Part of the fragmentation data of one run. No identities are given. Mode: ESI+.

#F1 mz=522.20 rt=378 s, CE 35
325.17 <39%>
337.48 <4%>
342.66 <100%>
401.32 <3%>
420.63 <4%>
450.19 <5%>
486.27 <14%>
486.91 <4%>
494.90 <6%>
502.54 <8%>
504.77 <45%>

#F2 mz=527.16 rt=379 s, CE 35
365.13 <100%>

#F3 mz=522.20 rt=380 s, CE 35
337.26 <36%>
342.47 <51%>
486.58 <100%>
504.86 <40%>

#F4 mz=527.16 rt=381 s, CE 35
347.11 <5%>
365.13 <100%>

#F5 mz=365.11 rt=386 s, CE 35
185.07 <65%>
203.04 <100%>

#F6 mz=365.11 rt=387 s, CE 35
185.03 <61%>
203.08 <100%>

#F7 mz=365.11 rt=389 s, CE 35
185.06 <65%>
203.06 <100%>

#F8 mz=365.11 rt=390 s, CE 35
185.06 <68%>
203.04 <100%>

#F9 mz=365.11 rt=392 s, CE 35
185.13 <66%>
203.05 <100%>

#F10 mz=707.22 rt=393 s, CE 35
365.22 <29%>
382.14 <7%>
383.11 <18%>
395.28 <14%>
424.87 <42%>
484.84 <11%>
527.09 <4%>
530.58 <17%>
545.12 <100%>
634.49 <8%>
647.22 <9%>
690.47 <8%>

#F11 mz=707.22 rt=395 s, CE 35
281.08 <12%>
365.16 <12%>
396.51 <7%>
425.02 <20%>
466.77 <7%>
483.51 <17%>
484.16 <7%>
485.31 <19%>
507.39 <6%>
509.42 <10%>
527.13 <40%>
543.17 <33%>
545.25 <100%>
549.31 <10%>
554.63 <11%>
586.96 <9%>
603.34 <9%>
605.53 <14%>
616.58 <14%>
647.65 <22%>
688.88 <14%>
689.48 <15%>

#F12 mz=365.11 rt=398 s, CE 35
185.03 <65%>
203.14 <100%>

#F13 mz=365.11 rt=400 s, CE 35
185.03 <63%>
203.10 <100%>

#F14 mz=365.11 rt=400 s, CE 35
185.03 <66%>
203.08 <100%>

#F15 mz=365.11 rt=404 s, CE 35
185.05 <64%>
203.04 <100%>

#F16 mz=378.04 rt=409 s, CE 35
309.99 <100%>

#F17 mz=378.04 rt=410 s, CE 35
309.97 <100%>

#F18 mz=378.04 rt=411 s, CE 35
309.96 <100%>

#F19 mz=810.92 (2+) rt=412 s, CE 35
308.17 <3%>
456.30 <2%>
665.78 <8%>
666.50 <8%>
679.81 <31%>
680.45 <28%>
722.32 <7%>
723.00 <8%>
727.68 <6%>
736.56 <100%>
737.43 <13%>
788.18 <19%>
788.97 <3%>
793.14 <7%>
793.86 <3%>
801.60 <3%>
994.45 <4%>
1065.47 <8%>
1066.52 <3%>
1164.53 <17%>
1165.58 <11%>
1221.53 <7%>
1222.62 <4%>

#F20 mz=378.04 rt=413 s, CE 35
309.99 <100%>

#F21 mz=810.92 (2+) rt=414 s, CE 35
308.25 <2%>
439.23 <2%>
456.24 <2%>
665.91 <9%>
666.56 <5%>
679.87 <32%>
680.51 <22%>
722.67 <15%>
727.66 <5%>
736.59 <100%>
737.44 <7%>
788.10 <18%>
793.19 <8%>
794.04 <4%>
801.68 <4%>
994.53 <5%>
1065.48 <8%>
1066.51 <3%>
1164.53 <17%>
1165.61 <10%>
1221.53 <6%>
1222.56 <4%>

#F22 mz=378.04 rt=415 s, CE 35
309.96 <100%>

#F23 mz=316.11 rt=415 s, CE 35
129.06 <28%>
154.11 <8%>
188.06 <100%>
224.17 <2%>
244.16 <5%>
254.24 <4%>
270.12 <37%>
288.15 <15%>
298.17 <5%>

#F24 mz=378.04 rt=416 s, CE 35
309.99 <100%>

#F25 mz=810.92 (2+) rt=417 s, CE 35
308.24 <4%>
456.16 <3%>
538.21 <3%>
666.06 <24%>
666.89 <3%>
679.81 <55%>
680.47 <44%>
722.43 <14%>
723.11 <9%>
727.74 <8%>
736.31 <100%>
736.97 <84%>
780.54 <3%>
788.12 <33%>
789.00 <5%>
792.82 <5%>
793.54 <14%>
801.59 <7%>
994.52 <8%>
995.47 <3%>
1065.45 <13%>
1066.50 <6%>
1164.57 <31%>
1165.54 <15%>
1166.53 <3%>
1221.58 <12%>
1222.55 <8%>
1358.61 <3%>

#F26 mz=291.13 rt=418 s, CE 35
116.20 <2%>
157.11 <4%>
158.11 <5%>
175.10 <100%>
210.09 <4%>
213.07 <8%>
217.18 <8%>
231.11 <3%>
232.20 <2%>
245.24 <9%>
256.08 <12%>
273.10 <7%>
274.07 <6%>

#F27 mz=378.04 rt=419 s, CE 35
309.97 <100%>

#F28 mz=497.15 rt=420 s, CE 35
175.17 <5%>
307.13 <100%>
327.15 <4%>
345.09 <30%>
349.20 <9%>
405.19 <4%>
421.19 <9%>
451.17 <4%>
453.23 <3%>
479.16 <8%>

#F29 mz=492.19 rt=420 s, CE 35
284.91 <6%>
322.83 <11%>
325.16 <7%>
342.79 <16%>
457.07 <8%>
474.29 <26%>
474.96 <100%>

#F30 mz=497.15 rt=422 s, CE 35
175.06 <6%>
307.10 <100%>
327.10 <5%>
345.09 <28%>
349.15 <10%>
405.19 <3%>
421.17 <10%>
451.15 <4%>
453.17 <3%>
479.18 <10%>

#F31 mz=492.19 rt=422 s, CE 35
284.91 <5%>
322.90 <10%>
325.02 <4%>
330.41 <2%>
342.95 <11%>
456.93 <6%>
474.70 <100%>

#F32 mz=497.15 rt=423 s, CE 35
175.15 <5%>
307.13 <100%>
327.12 <4%>
345.09 <27%>
349.13 <10%>
405.17 <4%>
421.25 <9%>
451.24 <4%>
453.24 <3%>
479.15 <9%>

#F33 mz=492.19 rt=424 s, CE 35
284.92 <3%>
322.08 <3%>
322.91 <6%>
325.08 <5%>
330.32 <6%>
339.16 <3%>
340.30 <3%>
342.89 <14%>
449.34 <2%>
456.86 <5%>
474.03 <15%>
474.77 <100%>

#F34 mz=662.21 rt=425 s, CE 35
223.16 <4%>
241.02 <6%>
251.09 <7%>
258.97 <17%>
269.05 <16%>
287.00 <59%>
302.91 <10%>
304.97 <91%>
322.35 <13%>
322.98 <28%>
333.03 <9%>
389.05 <9%>
397.04 <4%>
414.98 <15%>
432.81 <14%>
443.10 <4%>
450.41 <9%>
451.05 <21%>
460.90 <7%>
478.39 <15%>
479.06 <100%>
496.91 <10%>
572.83 <5%>
590.68 <8%>
607.93 <4%>
608.67 <31%>
625.86 <4%>
626.76 <27%>

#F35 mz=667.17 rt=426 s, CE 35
327.17 <24%>
345.11 <13%>
363.13 <100%>
551.15 <21%>
649.13 <13%>

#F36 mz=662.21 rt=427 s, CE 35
223.16 <2%>
239.06 <3%>
241.12 <6%>
251.05 <4%>
259.06 <18%>
269.10 <15%>
287.04 <60%>
303.11 <9%>
305.01 <75%>
322.39 <12%>
323.13 <20%>
333.09 <7%>
335.01 <2%>
340.67 <3%>
389.09 <9%>
415.03 <19%>
433.05 <9%>
443.01 <4%>
450.89 <26%>
461.03 <6%>
469.04 <3%>
478.89 <100%>
496.83 <7%>
572.79 <4%>
590.95 <5%>
608.59 <23%>
625.89 <5%>
626.70 <25%>

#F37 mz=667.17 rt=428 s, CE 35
327.10 <19%>
345.17 <14%>
363.11 <100%>
551.12 <19%>
649.22 <9%>

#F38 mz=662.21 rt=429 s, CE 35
223.14 <3%>
241.02 <5%>
251.00 <5%>
258.91 <19%>
269.16 <11%>
287.03 <56%>
303.01 <11%>
305.07 <78%>
322.27 <9%>
322.94 <31%>
333.08 <10%>
340.74 <3%>
388.96 <8%>
396.79 <3%>
415.18 <14%>
433.00 <9%>
443.01 <2%>
450.91 <21%>
461.00 <4%>
478.90 <100%>
496.95 <9%>
510.58 <2%>
572.93 <5%>
590.87 <8%>
608.09 <6%>
608.88 <18%>
625.78 <5%>
626.73 <24%>

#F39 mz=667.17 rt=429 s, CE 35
327.20 <19%>
345.16 <12%>
363.12 <100%>
491.25 <2%>
551.23 <19%>
649.20 <9%>

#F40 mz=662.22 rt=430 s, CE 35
223.06 <3%>
241.09 <8%>
251.12 <6%>
259.09 <15%>
269.06 <11%>
287.08 <56%>
303.04 <8%>
305.04 <90%>
322.37 <12%>
322.99 <35%>
333.08 <9%>
340.83 <3%>
389.17 <4%>
397.04 <3%>
414.99 <13%>
432.96 <9%>
442.87 <3%>
450.95 <21%>
460.89 <6%>
478.93 <100%>
496.83 <7%>
572.72 <3%>
590.31 <4%>
590.99 <7%>
608.06 <5%>
608.78 <13%>
625.98 <4%>
626.68 <23%>

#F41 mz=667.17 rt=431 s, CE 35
327.11 <17%>
345.16 <10%>
363.11 <100%>
551.13 <19%>
649.13 <9%>

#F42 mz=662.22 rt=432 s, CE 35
239.13 <2%>
241.10 <5%>
251.10 <3%>
259.10 <14%>
269.06 <18%>
287.06 <52%>
303.06 <10%>
305.07 <91%>
322.38 <20%>
323.00 <24%>
333.06 <12%>
389.14 <9%>
396.94 <4%>
415.00 <17%>
432.99 <10%>
442.90 <4%>
450.26 <5%>
450.98 <19%>
461.01 <6%>
478.95 <100%>
497.02 <9%>
510.75 <2%>
590.83 <7%>
607.97 <5%>
608.76 <21%>
625.53 <4%>
626.63 <27%>
644.04 <4%>

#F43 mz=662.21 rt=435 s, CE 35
241.01 <5%>
251.13 <4%>
259.09 <20%>
269.00 <15%>
287.01 <59%>
303.10 <10%>
305.02 <78%>
322.32 <11%>
323.09 <31%>
333.04 <10%>
340.96 <5%>
388.93 <6%>
396.88 <4%>
414.98 <16%>
432.56 <7%>
433.20 <4%>
442.88 <5%>
450.87 <22%>
461.13 <6%>
478.90 <100%>
496.92 <7%>
572.58 <4%>
590.83 <7%>
607.93 <6%>
608.80 <17%>
626.21 <15%>
626.94 <22%>
643.97 <6%>

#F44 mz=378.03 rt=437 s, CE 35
309.97 <100%>

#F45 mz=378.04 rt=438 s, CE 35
310.00 <100%>

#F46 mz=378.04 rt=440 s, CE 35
309.95 <100%>

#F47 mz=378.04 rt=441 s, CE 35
309.98 <100%>

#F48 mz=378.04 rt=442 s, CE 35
309.95 <100%>

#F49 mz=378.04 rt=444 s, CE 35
309.99 <100%>

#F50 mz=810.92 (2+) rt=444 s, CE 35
308.17 <3%>
439.25 <2%>
538.28 <2%>
665.87 <10%>
666.54 <7%>
679.83 <29%>
680.48 <26%>
722.39 <9%>
723.00 <9%>
727.74 <5%>
736.56 <100%>
737.42 <10%>
787.83 <12%>
788.54 <9%>
792.77 <3%>
793.61 <8%>
801.64 <4%>
994.44 <5%>
995.39 <2%>
1065.53 <8%>
1066.49 <4%>
1164.56 <18%>
1165.57 <9%>
1166.54 <2%>
1221.55 <7%>
1222.55 <5%>

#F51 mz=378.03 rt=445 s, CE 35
309.97 <100%>

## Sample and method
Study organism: Eucalyptus camaldulensis
MS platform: LTQ-FT (Thermo Fisher Scientific)
Sample: tissue: leaf; organism: Eucalyptus camaldulensis; isolate: KDRI2022_SE32_EC0001
Data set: Eucalyptus camaldulensis leaf metabolite analysis
Repository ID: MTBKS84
